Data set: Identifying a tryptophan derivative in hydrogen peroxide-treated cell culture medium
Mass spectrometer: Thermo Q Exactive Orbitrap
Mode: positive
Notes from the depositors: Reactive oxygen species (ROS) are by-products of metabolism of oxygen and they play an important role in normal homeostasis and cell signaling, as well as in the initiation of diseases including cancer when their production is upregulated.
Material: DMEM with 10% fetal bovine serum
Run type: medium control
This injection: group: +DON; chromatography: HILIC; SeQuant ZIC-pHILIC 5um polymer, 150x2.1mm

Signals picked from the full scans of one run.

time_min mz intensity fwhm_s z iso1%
17.42 115.087 5.7e5 26 1 5
17.72 164.067 7.4e5 571 - -
17.98 161.128 6.8e5 26 1 4
18.11 246.181 1.0e6 21 1 9
18.16 128.953 3.7e5 214 - -
18.28 100.112 3.5e5 54 1 4
18.67 234.076 6.9e5 280 - -
18.74 137.071 4.5e5 22 1 4
18.97 84.081 1.6e6 25 1 5
18.99 147.112 1.8e7 25 1 7
18.99 130.086 6.0e6 25 1 6
18.99 191.102 3.9e5 19 1 7
19.01 137.103 1.3e6 25 - -
19.01 169.094 8.3e5 22 1 3
19.01 358.199 5.8e5 20 - -
19.01 90.095 5.6e5 26 - -
19.04 155.127 4.8e6 25 - -
19.70 139.018 1.3e6 579 1 3
19.95 144.982 2.7e6 778 - -
19.95 175.076 4.1e5 8 1 7
20.02 175.118 4.0e7 35 1 7
20.02 184.130 3.2e5 29 - -
20.04 176.116 4.9e5 32 1 5
20.06 184.124 1.1e6 31 - -
20.08 185.127 2.5e7 33 - -
20.08 123.040 1.4e6 583 - -
20.08 175.077 4.0e5 20 1 5
22.45 97.992 7.7e5 577 1 2
22.65 141.051 4.2e5 254 - -
23.76 234.076 8.9e5 240 - -
24.08 143.039 5.8e5 230 - -
24.32 128.927 3.1e5 5 - -
24.38 202.921 3.0e5 71 - -
24.55 128.980 2.5e6 21 - -
24.55 168.986 4.7e5 17 - -
24.55 234.984 4.5e5 15 - -
24.59 128.927 2.6e6 6 - -
24.59 508.845 1.9e6 23 - -
24.59 758.819 1.6e6 19 1 13
24.59 705.837 1.2e6 22 1 13
24.59 621.855 1.1e6 23 1 17
24.59 727.819 9.3e5 19 1 13
24.59 636.791 9.3e5 23 1 11
24.59 358.891 8.1e5 22 - -
24.59 579.864 7.4e5 24 1 11
24.59 873.801 6.6e5 17 1 19
24.59 128.978 6.5e5 12 - -
24.59 915.792 5.4e5 19 1 18
24.59 937.774 4.7e5 20 1 23
24.59 581.836 4.5e5 17 - -
24.59 720.773 4.4e5 19 - -
24.59 499.827 3.2e5 15 - -
24.59 706.339 3.1e5 17 2 53
24.59 979.765 3.0e5 19 - -
24.59 209.972 2.9e5 27 - -
24.62 128.953 2.3e8 35 1 1
24.62 234.917 5.6e7 30 1 2
24.62 274.909 3.3e7 29 1 2
24.62 296.917 1.9e7 30 1 3
24.62 318.899 1.9e7 29 1 3
24.62 340.881 1.6e7 28 1 3
24.62 526.882 1.1e7 28 1 6
24.62 402.881 9.0e6 29 1 4
24.62 380.873 8.3e6 24 1 3
24.62 548.864 7.9e6 24 1 7
24.62 464.882 7.6e6 28 1 6
24.62 632.846 6.0e6 23 1 8
24.62 486.863 5.9e6 24 1 5
24.62 446.845 5.8e6 24 1 4
24.62 212.935 5.0e6 30 1 2
24.62 716.828 4.7e6 22 1 11
24.62 610.864 4.5e6 23 1 7
24.62 358.917 4.5e6 30 1 4
24.62 424.863 4.4e6 26 1 5
24.62 694.846 4.1e6 22 1 9
24.62 252.927 3.9e6 29 - -
24.62 570.846 3.5e6 23 1 7
24.62 800.810 3.4e6 22 1 11
24.62 486.837 2.7e6 23 1 5
24.62 106.972 2.7e6 40 - -
24.62 778.828 2.6e6 22 1 11
24.62 442.900 2.5e6 29 1 7
24.62 654.828 2.4e6 23 1 10
24.62 552.809 2.2e6 23 1 6
24.62 674.837 1.7e6 22 1 13
24.62 592.827 1.5e6 19 1 7
24.62 738.810 1.4e6 19 1 10
24.62 314.902 1.4e6 29 - -
24.62 663.846 1.2e6 23 1 15
24.62 676.810 1.2e6 23 1 11
24.62 968.774 1.2e6 19 1 14
24.62 747.828 1.2e6 21 1 13
24.62 105.043 1.1e6 20 1 4
24.62 643.837 1.1e6 20 1 13
24.62 590.855 1.0e6 22 1 12
24.62 946.793 9.9e5 22 1 15
24.62 614.809 9.9e5 23 1 8
24.62 769.810 9.5e5 17 1 15
24.62 926.783 8.6e5 19 1 20
24.62 601.846 8.6e5 19 1 13
24.62 420.866 8.4e5 23 - -
24.62 789.819 8.3e5 19 1 20
24.62 831.810 7.5e5 21 1 14
24.62 811.801 7.4e5 19 - -
24.62 853.792 7.3e5 19 1 17
24.62 658.773 7.2e5 20 1 8
24.62 592.802 6.8e5 23 1 8
24.62 906.774 6.6e5 19 1 15
24.62 895.783 5.8e5 19 1 23
24.62 612.837 5.7e5 19 - -
24.62 957.783 4.8e5 17 1 15
24.62 528.855 4.3e5 19 - -
24.62 760.792 3.9e5 21 - -
24.62 780.801 3.7e5 19 - -
24.62 843.303 3.3e5 17 2 64
24.62 782.774 3.2e5 21 - -
24.62 864.783 3.2e5 17 - -
24.62 665.818 3.2e5 22 - -
24.62 801.312 3.1e5 17 2 120
24.62 804.755 3.1e5 20 - -
24.62 541.818 3.0e5 20 - -
24.62 466.841 3.0e5 20 - -
24.62 707.810 2.8e5 19 - -
24.62 748.330 2.8e5 17 2 54
24.66 168.945 4.6e7 34 1 1
24.66 380.899 1.4e7 29 1 4
24.66 208.938 4.5e6 30 - -
24.66 128.927 2.5e6 15 - -
24.66 884.792 2.2e6 19 1 15
24.66 530.827 1.3e6 23 1 5
24.66 862.810 1.2e6 23 1 13
24.66 842.801 1.2e6 19 1 17
24.66 685.828 9.0e5 22 1 19
24.66 822.792 9.0e5 19 1 11
24.66 698.791 7.1e5 22 1 16
24.66 559.854 5.3e5 24 1 9
24.66 696.819 4.5e5 19 - -
24.66 623.827 4.0e5 19 - -
24.66 759.321 3.6e5 20 2 56
24.66 633.348 3.2e5 17 - -
24.66 517.864 3.1e5 25 - -
24.66 990.756 3.1e5 20 1 21
24.66 764.737 3.0e5 21 - -
24.69 354.894 5.7e5 27 - -
24.69 169.980 5.6e5 29 - -
24.69 234.981 4.3e5 27 - -
24.69 168.984 3.9e5 17 - -
24.69 537.873 3.5e5 28 - -
24.69 717.330 2.8e5 19 - -
24.73 234.852 4.6e5 30 - -
24.73 168.905 4.4e5 23 - -
24.76 128.980 2.1e6 7 - -
24.80 129.033 7.1e5 7 - -
24.80 168.906 4.4e5 30 - -
24.86 128.980 2.0e6 9 - -
24.94 128.927 1.3e6 7 - -
24.98 202.921 2.8e5 25 - -
25.02 128.980 8.3e5 8 - -
25.04 128.926 3.2e5 6 - -
25.06 128.980 4.8e5 6 - -
25.06 128.928 3.7e5 8 - -
25.52 144.927 1.2e6 19 - -
25.71 250.050 1.6e6 48 1 6
25.73 78.956 9.2e5 36 - -
25.76 162.899 2.9e5 31 - -
25.78 160.901 2.3e6 33 - -
25.78 96.928 7.0e5 22 - -
25.80 176.875 3.8e6 22 1 1
25.83 94.930 4.6e6 22 - -
